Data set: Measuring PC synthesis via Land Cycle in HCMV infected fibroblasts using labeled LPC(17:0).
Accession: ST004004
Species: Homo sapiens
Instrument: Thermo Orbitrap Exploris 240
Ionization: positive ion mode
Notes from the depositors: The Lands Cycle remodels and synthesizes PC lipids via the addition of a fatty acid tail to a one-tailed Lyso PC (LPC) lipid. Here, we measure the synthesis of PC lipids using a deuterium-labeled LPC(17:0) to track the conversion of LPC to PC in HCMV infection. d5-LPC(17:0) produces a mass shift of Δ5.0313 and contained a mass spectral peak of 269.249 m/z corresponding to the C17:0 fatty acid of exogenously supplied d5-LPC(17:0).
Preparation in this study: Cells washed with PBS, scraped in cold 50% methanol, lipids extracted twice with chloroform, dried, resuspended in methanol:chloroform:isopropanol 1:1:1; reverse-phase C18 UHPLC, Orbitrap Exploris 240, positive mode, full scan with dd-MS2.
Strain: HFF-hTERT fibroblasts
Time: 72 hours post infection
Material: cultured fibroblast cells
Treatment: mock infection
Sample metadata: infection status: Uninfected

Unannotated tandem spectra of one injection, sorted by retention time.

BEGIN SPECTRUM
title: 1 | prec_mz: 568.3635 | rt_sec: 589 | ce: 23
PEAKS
72.938|6189
119.996|7101
187.092|7057
368.814|6995
480.453|6928
483.272|10000
516.985|6178
549.323|6329
END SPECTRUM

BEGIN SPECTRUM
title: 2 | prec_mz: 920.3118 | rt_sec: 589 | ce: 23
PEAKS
102.128|1735
110.104|1072
146.982|1500
149.045|1792
151.124|981
167.056|1622
184.074|3081
221.085|10000
225.043|4119
239.095|8374
281.051|2529
295.103|9580
299.063|3660
369.121|7476
616.849|1407
737.641|2944
861.631|5059
890.880|1085
END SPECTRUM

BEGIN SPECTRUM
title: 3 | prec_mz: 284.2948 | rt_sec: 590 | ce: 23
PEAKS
284.294|10000
END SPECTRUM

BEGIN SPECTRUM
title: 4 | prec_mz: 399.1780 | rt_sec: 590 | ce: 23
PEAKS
116.107|88
128.116|50
134.118|173
380.352|101
381.356|68
399.178|10000
END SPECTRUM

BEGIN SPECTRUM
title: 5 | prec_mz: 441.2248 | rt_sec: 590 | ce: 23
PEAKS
55.923|72
131.916|74
156.135|84
441.224|10000
END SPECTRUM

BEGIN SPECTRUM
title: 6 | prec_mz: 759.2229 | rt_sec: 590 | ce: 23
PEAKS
149.045|375
183.194|210
184.073|10000
185.077|434
216.970|209
221.085|522
225.044|357
239.095|556
240.096|264
266.041|214
281.051|1300
282.052|433
295.103|302
299.062|2247
300.062|1786
355.071|1449
356.071|784
359.029|939
360.031|618
415.036|944
416.038|840
425.195|225
429.090|1665
430.089|1843
454.125|258
503.108|781
504.108|1738
638.713|230
756.318|251
END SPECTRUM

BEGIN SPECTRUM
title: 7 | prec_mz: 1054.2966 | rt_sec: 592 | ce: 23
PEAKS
149.045|966
160.854|319
167.055|460
172.007|327
183.214|341
221.084|2935
222.085|733
225.043|1975
226.044|343
239.095|3596
240.095|687
277.952|299
281.051|1941
282.052|765
295.104|1320
296.105|704
299.062|4417
300.064|1152
341.020|745
355.070|10000
355.097|704
356.071|4644
359.029|2803
360.029|1054
369.122|502
415.036|1720
416.037|1216
429.088|3428
430.090|2524
503.107|1267
504.109|1532
556.463|387
588.047|380
865.130|323
END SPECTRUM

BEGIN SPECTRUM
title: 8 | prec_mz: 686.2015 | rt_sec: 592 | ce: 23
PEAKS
96.913|629
143.163|547
192.983|517
221.085|1052
226.043|674
239.095|1017
240.095|646
241.091|763
264.269|1071
295.103|832
320.838|541
341.015|659
342.020|1080
355.070|4270
356.070|2329
357.067|3147
359.029|2603
360.030|1096
361.026|3926
429.088|3848
430.090|4714
431.087|10000
443.111|583
491.055|1007
498.560|602
508.854|532
634.298|582
643.590|912
686.203|1208
END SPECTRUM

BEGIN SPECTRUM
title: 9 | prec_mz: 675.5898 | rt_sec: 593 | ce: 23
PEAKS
675.593|10000
END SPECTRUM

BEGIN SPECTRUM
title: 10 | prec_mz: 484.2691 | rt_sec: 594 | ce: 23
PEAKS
79.914|850
89.060|1237
107.967|1154
133.086|1738
179.183|770
278.074|833
327.203|1011
399.178|2681
422.928|858
484.274|10000
END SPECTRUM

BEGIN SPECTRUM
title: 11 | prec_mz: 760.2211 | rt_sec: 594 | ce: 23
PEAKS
184.073|10000
221.084|253
299.062|818
300.064|328
301.061|344
355.071|409
357.068|309
359.029|237
417.036|349
429.090|288
431.087|603
503.109|204
505.106|639
END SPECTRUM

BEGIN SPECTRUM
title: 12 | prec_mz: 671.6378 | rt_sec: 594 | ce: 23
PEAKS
102.128|10000
118.851|3691
159.996|3835
199.996|3784
213.068|3386
305.105|4106
426.365|5093
454.399|5361
482.428|6548
510.460|7520
618.351|3611
648.604|3882
657.601|4434
END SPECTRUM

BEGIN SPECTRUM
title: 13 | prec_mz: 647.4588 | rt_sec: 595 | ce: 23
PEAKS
441.292|100
647.458|10000
END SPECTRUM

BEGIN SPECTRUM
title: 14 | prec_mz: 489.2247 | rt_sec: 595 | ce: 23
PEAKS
96.987|146
110.001|137
377.186|333
433.251|283
489.225|10000
END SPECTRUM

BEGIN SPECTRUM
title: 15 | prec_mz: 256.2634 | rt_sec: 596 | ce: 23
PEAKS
256.186|74
256.263|10000
END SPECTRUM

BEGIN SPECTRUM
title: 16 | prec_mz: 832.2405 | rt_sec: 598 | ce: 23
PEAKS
184.073|10000
190.866|634
202.089|988
211.198|615
212.856|613
221.085|995
239.095|980
281.051|1218
299.062|3713
355.070|8555
415.038|957
429.090|985
490.062|520
503.106|856
538.083|595
774.237|589
END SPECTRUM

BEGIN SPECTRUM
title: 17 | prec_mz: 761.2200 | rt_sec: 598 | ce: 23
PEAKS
184.073|10000
185.077|384
299.063|267
300.062|300
417.035|215
463.378|345
599.505|204
END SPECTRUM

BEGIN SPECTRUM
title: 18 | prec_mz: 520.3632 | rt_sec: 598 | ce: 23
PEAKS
167.169|4561
171.018|4741
202.089|10000
296.951|5439
END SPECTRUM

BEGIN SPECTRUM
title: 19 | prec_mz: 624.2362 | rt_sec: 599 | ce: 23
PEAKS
130.030|9306
144.956|7978
149.887|8925
221.085|10000
401.696|9002
430.463|8817
472.685|8215
520.680|8508
606.655|9192
END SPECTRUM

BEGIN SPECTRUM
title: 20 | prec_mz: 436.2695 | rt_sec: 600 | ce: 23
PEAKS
50.421|6157
59.233|7729
94.163|6777
101.729|6436
102.399|6802
121.360|6904
123.315|10000
192.543|7158
194.874|6138
317.963|9614
325.760|7129
END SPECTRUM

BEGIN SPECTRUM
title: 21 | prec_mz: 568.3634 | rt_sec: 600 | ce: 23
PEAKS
99.918|4981
173.217|5107
289.237|4512
408.263|4903
483.272|10000
END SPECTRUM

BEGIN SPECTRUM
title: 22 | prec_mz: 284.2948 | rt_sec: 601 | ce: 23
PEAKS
284.295|10000
END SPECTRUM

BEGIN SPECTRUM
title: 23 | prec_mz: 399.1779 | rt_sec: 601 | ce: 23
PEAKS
116.107|119
134.118|171
380.353|105
381.355|100
399.178|10000
END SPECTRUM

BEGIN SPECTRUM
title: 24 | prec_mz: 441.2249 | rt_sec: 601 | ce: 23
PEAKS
61.890|63
89.101|87
94.926|85
137.082|78
164.879|93
178.003|83
441.224|10000
END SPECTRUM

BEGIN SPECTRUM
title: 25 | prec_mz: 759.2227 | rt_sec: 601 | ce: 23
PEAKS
149.045|720
167.056|507
184.073|10000
202.089|630
221.084|604
222.085|339
225.043|467
239.095|830
257.892|290
281.051|1915
282.053|1035
299.062|4031
300.062|2568
309.930|315
312.943|318
341.019|411
342.018|409
355.070|1686
356.071|1293
359.029|1188
360.030|947
415.038|1428
415.070|362
416.038|1360
429.088|1666
430.091|2133
503.108|1241
504.110|2070
759.226|466
END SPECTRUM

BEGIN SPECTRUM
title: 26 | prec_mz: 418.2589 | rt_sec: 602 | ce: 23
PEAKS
77.890|8896
117.007|9873
141.128|8853
253.808|8936
263.029|8857
264.999|10000
337.892|9355
358.056|9243
END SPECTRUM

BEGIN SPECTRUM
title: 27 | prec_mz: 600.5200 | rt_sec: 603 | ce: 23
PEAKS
257.169|8452
323.837|10000
418.255|9321
474.043|9658
488.101|8965
END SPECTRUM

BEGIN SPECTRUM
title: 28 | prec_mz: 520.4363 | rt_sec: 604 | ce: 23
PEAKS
59.974|10000
74.008|7544
117.856|7822
120.966|7510
271.982|9053
292.025|7954
END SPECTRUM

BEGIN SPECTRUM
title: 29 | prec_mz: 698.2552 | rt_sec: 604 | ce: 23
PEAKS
90.958|1095
102.128|5898
164.133|1086
174.949|1058
221.085|2177
239.095|2410
295.103|4185
299.677|1142
369.121|3296
397.331|4841
425.362|3445
481.425|3098
509.457|10000
525.774|1209
537.487|5640
546.819|1104
577.294|1003
END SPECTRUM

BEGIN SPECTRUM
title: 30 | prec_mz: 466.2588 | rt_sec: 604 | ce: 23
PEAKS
108.052|9536
152.876|9354
164.854|10000
182.886|9776
252.137|9743
254.958|9810
451.181|9172
END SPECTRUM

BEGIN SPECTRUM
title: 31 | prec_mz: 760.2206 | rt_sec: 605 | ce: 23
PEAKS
149.045|211
167.056|252
184.073|10000
185.077|250
221.084|398
239.095|293
281.052|508
283.049|251
299.062|1608
300.063|624
301.059|801
355.071|461
356.071|285
357.069|460
359.029|567
361.027|543
415.037|470
416.036|278
417.035|634
429.089|525
430.088|335
431.087|646
503.109|396
504.109|238
505.107|1071
760.218|215
END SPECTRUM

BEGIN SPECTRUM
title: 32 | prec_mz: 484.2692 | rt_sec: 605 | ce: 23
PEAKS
179.854|943
288.034|800
327.201|924
328.291|742
399.177|1542
404.464|869
467.358|2440
473.773|726
484.275|10000
END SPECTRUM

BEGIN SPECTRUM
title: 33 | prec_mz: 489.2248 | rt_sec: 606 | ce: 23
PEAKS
54.030|129
108.119|124
112.044|138
117.060|135
160.878|132
196.961|157
217.210|151
277.777|155
347.015|147
377.188|188
433.252|254
464.406|145
489.225|10000
END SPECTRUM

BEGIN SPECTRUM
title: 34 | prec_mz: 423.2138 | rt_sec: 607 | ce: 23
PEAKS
52.035|172
89.016|144
160.845|141
356.196|179
423.214|10000
END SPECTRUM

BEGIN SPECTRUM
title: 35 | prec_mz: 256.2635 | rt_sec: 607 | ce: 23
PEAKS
256.263|10000
END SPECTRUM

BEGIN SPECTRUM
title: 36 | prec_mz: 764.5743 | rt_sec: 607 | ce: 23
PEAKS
89.095|447
102.128|10000
102.996|452
115.085|389
128.972|466
128.979|447
151.098|469
270.078|433
331.000|407
354.056|441
471.484|467
554.886|451
579.524|695
598.593|446
607.390|1595
663.453|2910
END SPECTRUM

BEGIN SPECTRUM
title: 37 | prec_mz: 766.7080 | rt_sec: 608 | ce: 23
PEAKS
88.898|494
90.821|529
96.466|468
102.128|10000
125.575|446
152.596|451
183.613|532
END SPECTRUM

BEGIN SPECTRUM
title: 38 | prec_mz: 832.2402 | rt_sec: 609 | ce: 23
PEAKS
97.035|453
102.128|626
163.042|464
165.108|395
176.799|469
184.073|4463
221.085|1744
225.043|597
239.095|1218
274.280|501
281.051|1283
299.062|2886
312.286|580
314.384|570
333.901|436
355.070|10000
359.028|1052
402.839|478
415.037|1165
429.089|1750
469.396|486
489.058|569
503.107|966
745.476|1109
807.872|553
END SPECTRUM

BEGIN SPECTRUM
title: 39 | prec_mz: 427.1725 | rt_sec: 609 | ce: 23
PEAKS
51.010|260
52.897|278
100.968|266
154.939|303
209.834|319
364.211|290
427.173|10000
END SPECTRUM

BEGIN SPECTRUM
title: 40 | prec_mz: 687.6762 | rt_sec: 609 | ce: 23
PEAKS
80.980|1495
97.020|1568
212.749|1633
233.089|1817
239.095|1889
305.692|1517
319.224|3241
338.342|10000
350.342|3698
355.069|2364
356.070|3611
357.066|3669
358.067|2959
360.030|2303
361.025|4577
362.024|3300
430.088|7986
431.088|9237
432.087|8653
433.087|2040
619.487|1652
687.681|3499
END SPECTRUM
